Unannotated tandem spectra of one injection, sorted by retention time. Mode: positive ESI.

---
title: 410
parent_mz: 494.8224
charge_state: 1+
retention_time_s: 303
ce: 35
mz: [437.378, 451.282, 407.375, 393.431, 275.173, 319.244, 465.343, 477.270, 476.339, 450.315, 419.370, 474.182, 453.733, 391.267, 448.178, 331.259, 466.239, 473.422, 468.018, 243.151, 362.817, 349.344, 435.419, 449.165, 261.288, 177.000, 287.064, 458.497]
int: [100, 57, 29, 27, 21, 21, 18, 17, 17, 14, 12, 11, 9, 7, 7, 7, 7, 6, 6, 6, 5, 5, 5, 5, 5, 5, 5, 4]

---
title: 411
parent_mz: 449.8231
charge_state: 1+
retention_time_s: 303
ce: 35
mz: [408.790, 405.086, 431.125, 403.180, 432.140, 391.407, 419.430, 359.270, 359.973, 421.756, 418.678, 440.495, 404.278, 438.326, 426.487, 428.324, 362.131, 389.243, 433.703, 417.298, 396.102, 428.947, 422.942, 375.317, 321.117, 439.667, 253.286, 363.299]
int: [100, 81, 69, 63, 63, 49, 45, 32, 30, 30, 30, 30, 27, 26, 23, 22, 22, 21, 19, 17, 17, 15, 15, 15, 14, 14, 14, 12]

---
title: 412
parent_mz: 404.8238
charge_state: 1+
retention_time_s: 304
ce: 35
mz: [363.944, 386.983, 374.739, 375.388, 345.285, 362.917, 393.930, 351.014, 386.213, 395.670, 315.251, 381.435, 361.272, 359.192, 333.364, 320.151, 284.955, 130.948, 347.191, 389.702, 321.919, 313.128]
int: [100, 22, 22, 22, 14, 12, 12, 12, 10, 9, 7, 6, 6, 6, 5, 5, 5, 5, 4, 4, 4, 4]

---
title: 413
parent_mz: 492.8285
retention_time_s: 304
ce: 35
mz: [484.043, 474.230, 439.079, 447.545, 451.902, 475.339, 433.370, 464.365, 456.755, 489.058, 463.467, 482.960, 451.263, 472.011, 469.689, 406.347, 351.128, 470.516, 299.024, 289.287, 486.305, 210.257, 327.293, 381.107, 462.756, 430.291, 343.672, 283.897]
int: [100, 83, 81, 79, 77, 61, 52, 48, 45, 45, 44, 39, 38, 35, 33, 30, 30, 30, 26, 26, 26, 24, 23, 22, 22, 22, 21, 21]

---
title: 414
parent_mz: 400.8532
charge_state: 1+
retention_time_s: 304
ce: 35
mz: [369.063, 359.863, 313.293, 383.321, 386.898, 364.365, 382.318, 370.953, 363.358, 379.719, 381.261, 391.810, 303.078, 355.324, 330.820, 273.225, 284.078, 280.313, 296.046, 372.385, 307.057, 308.229, 295.200, 356.318, 365.327, 373.303, 342.214, 118.144]
int: [100, 83, 68, 55, 44, 36, 34, 34, 30, 29, 27, 27, 26, 25, 24, 22, 22, 19, 19, 18, 18, 17, 15, 14, 13, 12, 11, 10]

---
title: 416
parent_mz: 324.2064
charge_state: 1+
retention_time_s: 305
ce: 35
mz: [268.171]
int: [100]

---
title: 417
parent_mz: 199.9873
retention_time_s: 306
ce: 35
mz: [158.836]
int: [100]

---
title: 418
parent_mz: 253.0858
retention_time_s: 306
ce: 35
mz: [235.007, 150.976, 212.004, 238.091, 225.222, 207.050, 193.001, 211.088, 127.017, 197.074, 152.122, 129.103, 179.098, 108.855, 183.065, 217.078, 146.967, 169.115, 166.881, 176.954, 224.121, 185.079, 181.193]
int: [100, 72, 37, 16, 15, 13, 11, 10, 8, 8, 7, 7, 7, 7, 7, 6, 5, 5, 5, 4, 4, 4, 4]

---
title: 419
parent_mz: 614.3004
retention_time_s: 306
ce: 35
mz: [584.638, 596.838, 595.956, 593.181, 600.335, 572.977, 559.919, 457.202, 312.275, 448.866, 462.128, 591.068, 577.898, 605.896, 464.126, 583.380, 602.897, 292.980, 585.661, 409.136, 454.332, 252.017, 555.498, 561.403, 511.147, 490.676, 495.458]
int: [100, 82, 45, 43, 41, 39, 29, 25, 22, 17, 16, 16, 16, 15, 14, 14, 12, 12, 12, 9, 8, 7, 6, 6, 6, 5, 5]

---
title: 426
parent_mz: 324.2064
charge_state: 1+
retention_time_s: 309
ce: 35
mz: [268.147]
int: [100]

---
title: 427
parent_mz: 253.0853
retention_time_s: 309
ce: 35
mz: [151.009, 235.166, 211.946, 225.088, 238.174, 211.062, 207.152, 171.166, 193.017, 231.826, 196.955, 126.969, 195.172, 179.103, 217.093, 210.189, 176.926, 129.048, 199.144, 155.000, 189.156, 167.049, 209.157, 183.009]
int: [100, 89, 33, 25, 18, 15, 14, 13, 12, 12, 11, 10, 10, 8, 8, 7, 6, 6, 5, 5, 5, 4, 4, 4]

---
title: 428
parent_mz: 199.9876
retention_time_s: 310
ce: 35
mz: [158.869]
int: [100]

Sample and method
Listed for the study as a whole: Petroselinum crispum, blank sample
Mass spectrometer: LTQ-FT (Thermo Fisher Scientific)
This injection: treatment: cultivation shelf grown; organism: Petroselinum crispum; cultivar: Paramount
Project: LC-MS analysis of parsley
Repository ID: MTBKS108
